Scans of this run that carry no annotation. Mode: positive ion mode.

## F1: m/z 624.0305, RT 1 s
622.0280 100,
540.0035 11,
477.9879 5,
393.9683 4,
558.0157 4,
475.9903 3,
624.0323 3,
455.9869 2,
541.0059 2,
415.9722 2,
413.9775 1,
331.9532 1,
351.9589 1

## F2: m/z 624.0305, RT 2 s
622.0286 100,
540.0052 12,
477.9876 5,
558.0156 5,
393.9685 3,
475.9906 3,
624.0299 3,
455.9870 3,
415.9700 2,
413.9756 2,
541.0081 2,
331.9517 1,
457.9805 1,
269.9374 1,
289.9419 1,
351.9579 1

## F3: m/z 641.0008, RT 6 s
602.0198 100,
372.8665 37,
582.0219 37,
622.0201 36,
414.9506 36,
276.9087 34,
399.8033 32,
478.1559 32,
281.9889 32,
352.0255 32,
382.4309 31,
455.9856 31,
619.9564 30,
522.3153 29,
447.9289 29,
510.2460 28,
517.9951 28,
606.4989 28,
456.8436 27,
125.9953 27,
478.9831 27,
267.2737 26,
582.7490 25,
606.1656 25,
393.9551 25,
525.3171 25,
575.9562 25,
637.9734 25,
374.9600 24,
477.7947 24,
335.0071 24,
407.8741 24,
417.9744 23,
541.9796 23,
584.0180 23,
504.8029 23

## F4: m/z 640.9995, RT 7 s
602.0247 100,
603.0242 27,
622.0099 22,
622.0454 19,
542.0083 17,
415.8713 17,
517.9442 15,
269.9026 15,
373.2354 15,
562.1031 14,
307.0044 14,
501.7757 14,
616.1830 14,
480.7094 14,
532.8245 14,
617.9763 14,
623.0393 14,
538.9982 14,
582.9939 13,
247.9198 13,
413.2535 13,
359.0051 13,
391.9706 13,
459.9755 13,
125.9908 13,
440.9012 13,
455.9889 13,
478.4257 13,
515.9396 13,
522.9568 13,
602.1396 13,
637.9562 13,
557.9538 12,
272.8073 12,
334.9342 12,
519.9890 12

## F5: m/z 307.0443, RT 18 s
142.0307 100,
162.0224 86,
144.0110 70,
116.0171 59,
130.0496 53,
179.0451 45,
184.0752 41,
245.0593 39,
233.0585 37,
185.0360 31,
187.0519 28,
98.9791 22,
215.0515 19,
170.0240 18,
174.0383 18,
175.1172 18,
213.0343 17,
145.0139 17,
163.0260 15,
185.0798 14,
237.0307 14,
245.9783 13,
298.1326 13,
155.0265 13,
153.0647 12,
177.0311 12,
185.0066 12,
131.0527 12,
117.0199 12,
131.9931 11,
136.0458 11,
138.9691 11,
108.0114 11,
215.0228 11,
265.8674 11,
126.0239 11

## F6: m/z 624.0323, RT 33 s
622.0288 100,
540.0064 13,
477.9891 6,
558.0140 4,
475.9941 3,
455.9851 3,
393.9703 3,
624.0302 2,
415.9709 2,
541.0055 2,
331.9546 2,
413.9737 1,
289.9433 1

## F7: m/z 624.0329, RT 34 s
622.0286 100,
540.0045 14,
477.9886 5,
558.0142 4,
475.9919 4,
393.9694 4,
455.9873 3,
624.0299 3,
415.9697 2,
331.9532 2,
541.0046 2,
413.9766 2,
333.9489 1,
289.9425 1

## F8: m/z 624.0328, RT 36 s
622.0289 100,
540.0051 14,
477.9879 6,
558.0164 5,
393.9716 3,
624.0341 3,
475.9903 3,
455.9863 3,
541.0085 2,
413.9762 2,
415.9735 2,
331.9542 1,
269.9367 1,
351.9618 1,
289.9428 1

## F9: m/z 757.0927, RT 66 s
644.0073 100,
136.0726 24,
645.0093 21,
540.0631 6,
597.2560 6,
577.2177 6,
474.0476 5,
603.6055 5,
593.9580 5,
442.8800 5,
637.9310 5,
592.0339 5,
717.9363 5,
588.9388 5,
711.9337 5,
597.6160 5,
498.8864 4,
562.7596 4,
675.9453 4,
695.9240 4,
171.0724 4,
294.1521 4,
412.1457 4,
277.1835 4,
436.0295 4,
586.0589 4,
644.1187 4,
645.9962 4,
699.3355 4,
398.8168 4,
540.9776 4,
512.6808 4,
686.9228 4,
152.0569 4,
333.1518 4,
477.9686 4

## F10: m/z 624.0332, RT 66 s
622.0283 100,
540.0049 15,
477.9869 6,
558.0147 5,
393.9695 4,
475.9923 4,
624.0291 3,
541.0064 2,
455.9857 2,
413.9760 2,
415.9705 2,
351.9594 2,
331.9532 1

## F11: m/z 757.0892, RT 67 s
644.0072 100,
645.0086 24,
136.0724 11,
622.0164 9,
218.8991 7,
458.8749 7,
640.9758 7,
491.7994 6,
419.5076 6,
719.9520 6,
387.0216 6,
570.7332 6,
622.0776 6,
627.3687 6,
554.8276 5,
280.9004 5,
561.8389 5,
586.2999 5,
675.4125 5,
452.4514 5,
641.4496 5,
341.2246 5,
544.7755 5,
675.6763 5,
417.7404 5,
544.5015 5,
579.7308 5,
592.7219 5,
711.9338 5,
732.9562 5,
457.9885 5,
626.4767 5,
644.1845 4,
696.2706 4,
643.8259 4,
569.9109 4

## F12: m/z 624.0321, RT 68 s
622.0289 100,
540.0037 13,
477.9890 6,
558.0145 4,
475.9918 4,
624.0282 3,
393.9699 3,
455.9840 3,
541.0059 2,
413.9766 2,
351.9581 2,
331.9531 2,
415.9711 2,
289.9432 2,
457.9819 1

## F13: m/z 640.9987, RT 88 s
602.0225 100,
603.0009 37,
582.0085 36,
498.6551 33,
90.9624 28,
488.1910 27,
564.4598 22,
405.7944 22,
402.8410 20,
447.2208 20,
470.8981 20,
582.0203 19,
331.9540 19,
373.0238 19,
460.1844 19,
531.7130 19,
558.8188 19,
351.9730 18,
510.8527 18,
513.3884 18,
350.8686 18,
406.8495 18,
505.5003 18,
198.0544 18,
353.0080 18,
476.0428 18,
274.9315 17,
320.8296 17,
391.0331 17,
617.9658 17,
171.0489 17,
393.9825 17,
444.8925 17,
466.8558 17,
538.0650 17,
518.0010 16

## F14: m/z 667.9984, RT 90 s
622.0240 100,
623.0333 16,
624.0364 11,
558.0125 8,
464.7940 6,
373.9690 6,
477.9915 5,
540.0074 5,
269.0040 5,
415.9888 5,
597.6984 5,
152.0555 5,
418.8636 5,
540.2601 5,
574.0659 5,
274.1500 5,
582.0215 5,
136.0606 5,
448.9041 5,
475.9864 5,
530.8506 5,
188.9139 5,
423.2250 5,
446.8004 5,
561.9849 4,
194.0556 4,
559.0142 4,
626.5013 4,
189.0835 4,
558.0710 4,
581.1258 4,
393.7573 4,
289.9481 4,
393.9682 4,
496.0852 4,
554.3067 4

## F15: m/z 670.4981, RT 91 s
622.0275 100,
623.0276 25,
624.0488 14,
430.1522 13,
443.1776 12,
322.9006 11,
588.0599 11,
464.2750 11,
316.9452 10,
659.9752 10,
594.7196 10,
624.0172 10,
625.0361 10,
581.6585 9,
559.0682 9,
580.0037 9,
416.3908 9,
489.0137 9,
558.0079 9,
488.0899 8,
424.0731 8,
655.0190 8,
152.0520 8,
166.0749 8,
397.0659 8,
398.9598 8,
429.9830 8,
447.9497 8,
554.4193 8,
560.9380 8,
620.0571 8,
540.2093 8,
506.5749 8,
590.1999 8,
648.9564 8,
248.9769 7

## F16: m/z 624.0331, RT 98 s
622.0284 100,
540.0045 13,
477.9891 5,
558.0162 4,
393.9708 3,
475.9919 3,
455.9856 2,
624.0310 2,
331.9526 2,
415.9709 2,
413.9762 2,
541.0082 2,
351.9602 1,
289.9424 1

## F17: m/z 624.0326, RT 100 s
622.0284 100,
540.0045 12,
477.9883 5,
558.0143 4,
393.9687 3,
475.9924 3,
455.9862 3,
624.0327 2,
413.9758 2,
331.9524 2,
415.9749 2,
541.0074 2,
351.9610 1,
289.9419 1

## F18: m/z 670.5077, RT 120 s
622.0334 100,
623.0303 34,
540.0053 16,
602.0245 13,
415.6927 13,
482.7405 12,
623.9536 12,
624.0266 12,
393.9736 10,
565.3162 10,
470.7025 9,
191.9708 9,
585.5098 9,
412.1457 9,
444.1584 9,
558.0016 9,
185.1308 9,
571.9604 9,
354.9327 9,
604.0212 9,
392.9957 8,
511.4153 8,
550.7655 8,
621.1182 8,
441.9340 8,
464.7598 8,
549.3512 8,
308.8134 8,
397.4547 8,
398.9559 8,
329.9551 8,
471.7149 8,
650.4785 8,
456.9796 7,
557.1172 7,
507.6910 7

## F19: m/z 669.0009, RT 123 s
622.0263 100,
623.0367 25,
540.0052 11,
602.0139 9,
448.3876 7,
624.0203 7,
515.4465 7,
344.4044 7,
451.2241 6,
553.1357 6,
270.9726 6,
371.9213 6,
372.9621 5,
466.1807 5,
155.0830 5,
476.9897 5,
152.0568 5,
351.9429 5,
455.9871 5,
484.1492 5,
269.9383 5,
617.1807 5,
246.0867 5,
558.0002 5,
316.9379 5,
441.7203 5,
509.5309 5,
542.1350 5,
584.1857 5,
373.2120 4,
539.1086 4,
97.9892 4,
104.8898 4,
424.7739 4,
254.1282 4,
355.0562 4

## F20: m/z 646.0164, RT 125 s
644.0064 100,
622.0248 12,
254.0775 9,
341.2502 7,
284.1250 7,
300.8975 7,
525.6497 6,
448.9779 6,
494.1233 6,
518.7413 6,
171.0072 6,
240.1350 6,
321.3860 6,
113.0386 6,
304.8459 6,
333.9040 6,
644.3406 6,
168.0608 6,
436.1498 6,
328.2296 5,
394.1207 5,
399.0829 5,
439.7859 5,
286.8151 5,
584.1762 5,
590.7704 5,
633.1441 5,
519.0134 5,
472.9084 5,
490.2246 5,
521.0784 5,
505.7151 5,
597.0757 5,
559.2516 4,
567.1155 4,
619.0067 4

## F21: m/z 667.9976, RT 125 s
622.0277 100,
623.0328 22,
540.0081 11,
622.1207 6,
602.0170 5,
483.9348 5,
566.6180 5,
460.8591 5,
223.1567 4,
621.6338 4,
393.9742 4,
558.0125 4,
415.9684 4,
468.9006 4,
593.0461 4,
519.9906 4,
304.8529 4,
585.8948 4,
559.2940 4,
371.9674 4,
380.9880 4,
584.6670 4,
616.9189 4,
621.9018 4,
289.9460 4,
416.9960 4,
568.7993 4,
236.9229 3,
392.3329 3,
562.0037 3,
291.9476 3,
521.7101 3,
467.1353 3,
339.2054 3,
470.1382 3,
541.0129 3

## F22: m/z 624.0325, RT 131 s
622.0277 100,
540.0049 11,
477.9873 5,
558.0131 4,
475.9902 3,
624.0325 3,
393.9695 3,
455.9857 2,
351.9588 2,
331.9529 2,
413.9766 2,
415.9707 2,
541.0059 2,
289.9425 1

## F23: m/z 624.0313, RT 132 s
622.0288 100,
540.0029 12,
477.9885 5,
558.0160 5,
541.0074 3,
475.9921 3,
624.0334 3,
393.9701 3,
455.9854 2,
413.9763 2,
331.9538 2,
415.9717 2,
351.9577 1

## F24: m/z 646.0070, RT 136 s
644.0063 100,
597.1879 14,
224.0854 13,
470.2119 13,
495.4074 13,
421.9733 12,
523.7626 12,
450.2442 11,
530.8279 11,
605.8862 11,
621.1575 11,
622.0183 11,
291.1288 11,
339.2166 11,
386.8102 10,
529.1923 10,
560.7167 10,
457.9970 10,
445.2203 10,
227.0956 9,
447.2383 9,
392.1913 8,
453.8240 8,
356.9792 8,
600.9290 8,
507.7404 8,
570.4479 8,
369.8213 8,
506.1765 8,
176.9583 7,
368.9874 7,
626.7358 7,
524.7880 7,
605.1223 7,
633.7356 7,
643.9176 7

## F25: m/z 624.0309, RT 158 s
622.0286 100,
540.0042 13,
477.9878 6,
558.0139 4,
393.9686 3,
475.9930 3,
624.0317 3,
455.9860 3,
541.0051 2,
413.9765 2,
415.9719 2,
331.9525 2,
289.9411 1,
351.9595 1,
478.9839 1,
353.9547 1,
291.9371 1

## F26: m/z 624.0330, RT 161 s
622.0282 100,
540.0043 12,
477.9870 6,
558.0144 5,
393.9706 3,
475.9930 3,
413.9751 3,
455.9866 3,
624.0336 3,
541.0076 2,
415.9709 2,
331.9525 2,
351.9570 1,
457.9854 1,
289.9425 1

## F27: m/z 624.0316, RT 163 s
622.0287 100,
540.0036 11,
477.9877 5,
558.0158 4,
475.9923 3,
393.9702 3,
624.0319 2,
455.9876 2,
413.9750 2,
541.0079 2,
415.9739 2,
331.9538 1,
351.9603 1,
457.9855 1,
289.9421 1

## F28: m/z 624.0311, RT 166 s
622.0286 100,
540.0047 12,
477.9878 5,
558.0133 4,
393.9699 3,
475.9907 3,
455.9872 2,
413.9748 2,
624.0313 2,
415.9715 2,
331.9543 2,
541.0050 2,
351.9611 1,
289.9441 1

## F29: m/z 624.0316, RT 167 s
622.0281 100,
540.0040 14,
477.9895 6,
558.0143 5,
393.9708 4,
624.0341 3,
475.9930 3,
413.9758 2,
455.9866 2,
331.9531 2,
541.0069 2,
415.9709 2,
351.9596 1,
289.9424 1,
457.9796 1

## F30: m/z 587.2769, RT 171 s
166.0854 100,
129.1026 34,
120.0800 33,
235.1168 27,
236.1176 23,
290.1505 21,
460.2140 21,
167.0845 19,
191.1307 19,
561.2795 16,
558.0169 16,
557.9863 15,
207.1202 15,
110.0708 15,
145.0963 15,
448.2237 15,
294.1441 14,
469.2069 13,
451.7135 13,
569.7778 12,
112.0421 12,
239.1154 12,
283.1439 12,
338.1252 12,
464.1751 12,
555.9388 12,
490.7406 12,
121.0736 11,
504.7323 11,
340.6697 11,
460.7260 11,
440.2112 11,
156.0761 10,
213.0855 10,
238.1232 10,
245.0888 10

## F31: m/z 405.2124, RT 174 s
144.0639 100,
161.0951 61,
217.1361 50,
274.1728 27,
129.1026 27,
133.9747 23,
172.1152 23,
218.1410 23,
321.2006 20,
323.2242 20,
314.1629 18,
340.8901 17,
114.0928 16,
321.1293 16,
288.9798 16,
130.9991 16,
380.1961 16,
143.1143 16,
146.0699 16,
259.7783 16,
130.0690 15,
255.8671 15,
101.0657 15,
294.1009 15,
197.1285 15,
120.0768 15,
344.6633 15,
353.9548 15,
365.8210 15,
110.0697 14,
116.0248 14,
124.1168 14,
341.0923 14,
111.0961 14,
119.9637 14,
133.9333 14

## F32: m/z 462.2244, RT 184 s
136.0743 100,
129.1021 54,
197.1290 36,
315.1329 27,
102.0525 22,
243.1325 21,
186.1237 20,
257.1646 18,
132.1033 18,
240.1339 17,
386.1999 17,
287.1376 14,
238.1179 14,
244.0910 13,
261.0848 13,
247.1452 12,
201.0836 12,
310.1446 12,
239.1507 12,
196.1054 11,
119.0453 11,
227.0626 11,
139.0870 11,
412.1856 11,
250.1140 11,
150.0877 10,
137.0793 10,
202.1153 10,
91.0555 10,
372.1212 10,
339.1598 10,
304.1693 10,
268.1138 10,
357.2161 10,
194.0934 9,
454.1981 9

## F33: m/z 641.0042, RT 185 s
602.0189 100,
472.7442 41,
603.0092 39,
201.1192 31,
346.3205 29,
416.6508 28,
622.0338 28,
468.8017 27,
637.9825 27,
173.1247 24,
175.1178 24,
600.9728 24,
616.3359 24,
202.0263 23,
226.1278 23,
396.1068 23,
397.9627 23,
631.9431 23,
187.0693 22,
336.1299 22,
462.7668 22,
539.9821 22,
253.0952 22,
380.8445 22,
557.1829 22,
244.0990 21,
631.8280 21,
377.1675 21,
569.1935 21,
459.2628 20,
566.8220 20,
577.3085 20,
352.2046 20,
444.5317 20,
454.5577 20,
163.0800 20

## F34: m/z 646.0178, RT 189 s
644.0016 100,
602.0219 21,
383.1551 14,
173.0643 13,
476.8685 13,
338.8502 13,
577.5430 13,
212.1442 12,
323.2370 12,
626.3002 12,
493.2924 12,
511.8657 12,
622.6072 12,
493.7743 12,
552.6495 12,
566.1495 12,
273.1266 12,
367.7002 12,
370.2156 11,
458.8237 11,
539.9506 11,
593.1581 11,
605.6120 11,
147.1109 11,
427.7411 11,
558.9744 11,
593.2986 11,
129.1039 11,
159.1021 11,
320.1956 11,
630.8281 11,
200.0735 11,
325.1976 11,
545.7515 11,
354.6967 11,
416.7444 11

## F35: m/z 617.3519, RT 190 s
617.3566 100,
540.0051 88,
455.9907 74,
253.1647 74,
477.9886 69,
558.0176 61,
475.9975 59,
269.9304 48,
415.9722 48,
287.9422 44,
495.1019 42,
376.9744 40,
405.3177 39,
453.9428 39,
223.1093 39,
286.1786 39,
311.9410 38,
197.1279 37,
129.1030 36,
362.8732 36,
434.0013 36,
584.8889 36,
101.0709 36,
92.9070 35,
333.9625 35,
485.7012 34,
289.9314 34,
143.1207 33,
546.7609 33,
227.1046 33,
393.9618 33,
449.6553 33,
455.5301 33,
499.2867 33,
267.9249 32,
290.0093 32

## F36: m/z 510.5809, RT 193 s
136.0750 100,
488.2795 59,
110.0715 50,
175.1172 48,
209.1047 36,
304.1639 35,
201.0880 29,
102.0539 27,
158.0930 27,
266.1256 26,
202.0865 24,
394.1724 24,
173.0912 23,
337.1935 23,
489.2787 22,
243.1324 20,
119.0458 19,
157.0981 19,
116.0719 17,
417.2447 17,
181.1087 16,
365.1925 16,
248.1180 16,
137.0822 15,
228.1077 15,
154.0611 15,
269.1320 15,
157.1315 15,
238.1274 14,
400.2201 14,
287.1363 14,
493.2536 14,
395.1588 14,
111.0701 13,
112.0852 13,
418.2391 13

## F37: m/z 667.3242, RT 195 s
622.0228 100,
129.1006 29,
623.0299 26,
148.0593 22,
434.2363 13,
249.1226 12,
261.1401 12,
110.0707 11,
173.1264 11,
368.1183 11,
360.6929 10,
537.2522 10,
387.1929 10,
253.0913 10,
425.0494 10,
511.6678 10,
299.1396 9,
550.7473 9,
540.0197 9,
435.2119 9,
441.7251 9,
505.1738 9,
635.0392 8,
654.8570 8,
128.0950 8,
477.0035 8,
600.8513 8,
349.1339 8,
490.7586 8,
501.2277 8,
563.1136 8,
614.3428 8,
645.7466 8,
186.0718 8,
274.0932 8,
337.1946 8

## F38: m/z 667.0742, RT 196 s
622.0255 100,
129.1020 60,
623.0325 16,
540.0042 16,
275.1197 13,
242.1803 12,
173.1284 12,
353.1533 11,
435.2198 11,
493.7510 11,
110.0687 11,
148.0617 10,
159.0726 9,
614.8271 9,
311.9482 9,
462.2194 9,
197.1663 9,
343.2296 8,
477.9839 8,
368.1051 8,
536.8199 8,
233.2310 8,
261.1405 8,
661.3049 8,
225.1584 8,
499.2049 7,
244.0884 7,
564.8057 7,
624.0390 7,
253.0982 7,
141.1014 7,
393.6827 7,
609.2470 7,
299.1329 7,
422.2025 7,
137.0679 7

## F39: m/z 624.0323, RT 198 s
622.0286 100,
540.0058 12,
477.9884 5,
558.0147 4,
393.9700 4,
475.9926 3,
624.0314 2,
541.0040 2,
415.9713 2,
455.9861 2,
413.9745 2,
331.9513 1,
351.9587 1,
289.9421 1,
457.9818 1

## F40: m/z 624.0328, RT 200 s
622.0284 100,
540.0048 11,
477.9876 5,
558.0164 4,
393.9697 3,
475.9926 3,
455.9878 2,
624.0320 2,
413.9760 2,
541.0065 2,
415.9711 1,
331.9538 1,
351.9602 1

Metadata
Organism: Homo sapiens
Instrument: maXis
Preparation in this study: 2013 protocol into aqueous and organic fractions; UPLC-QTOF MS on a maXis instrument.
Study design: Human gastrointestinal mucosal biopsies and stool were profiled by untargeted LC-MS metabolomics. Aqueous and organic extraction fractions were measured separately.
Run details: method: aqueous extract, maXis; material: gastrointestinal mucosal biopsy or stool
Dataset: Human dataset
Repository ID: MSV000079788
